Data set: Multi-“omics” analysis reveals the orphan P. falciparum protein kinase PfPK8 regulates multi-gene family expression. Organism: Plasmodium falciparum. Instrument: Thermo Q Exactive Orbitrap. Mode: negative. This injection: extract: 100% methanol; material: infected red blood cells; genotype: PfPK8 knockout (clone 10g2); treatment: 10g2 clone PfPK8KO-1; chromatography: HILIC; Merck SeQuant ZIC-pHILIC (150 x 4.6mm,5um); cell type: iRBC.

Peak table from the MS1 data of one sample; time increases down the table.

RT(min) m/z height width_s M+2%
28.20 255.189 8.5e4 9 -
28.20 193.051 7.1e4 47 -
28.20 315.230 6.8e4 8 -
28.20 201.113 6.5e4 29 -
28.21 288.157 1.5e5 10 -
28.21 261.137 8.2e4 14 -
28.23 241.192 1.5e5 13 -
28.23 715.460 1.4e5 9 -
28.23 228.144 9.6e4 7 -
28.23 535.311 9.2e4 8 -
28.23 309.219 9.1e4 11 -
28.24 292.192 1.7e5 15 -
28.24 184.134 5.4e4 13 -
28.26 154.087 9.3e4 21 -
28.26 187.098 6.5e4 15 -
28.26 313.164 5.3e4 10 -
28.28 495.323 3.6e5 18 -
28.28 391.298 2.5e5 17 -
28.28 271.166 1.7e5 7 -
28.28 454.338 1.4e5 6 -
28.28 241.181 1.4e5 3 -
28.28 524.358 1.2e5 24 -
28.28 155.083 1.2e5 14 -
28.28 219.175 1.1e5 18 -
28.28 286.177 1.1e5 15 -
28.28 235.171 1.1e5 11 -
28.28 513.370 7.5e4 7 -
28.28 789.549 6.6e4 7 -
28.29 311.235 5.0e5 28 -
28.29 235.122 3.1e5 18 -
28.29 195.150 1.9e5 14 -
28.29 297.218 1.7e5 17 -
28.29 462.246 1.7e5 9 -
28.29 227.245 1.0e5 9 -
28.29 370.233 1.0e5 9 -
28.29 206.155 6.7e4 14 -
28.29 399.277 6.6e4 8 -
28.31 91.022 2.9e5 40 -
28.31 465.308 2.1e5 4 -
28.31 716.525 2.1e5 12 -
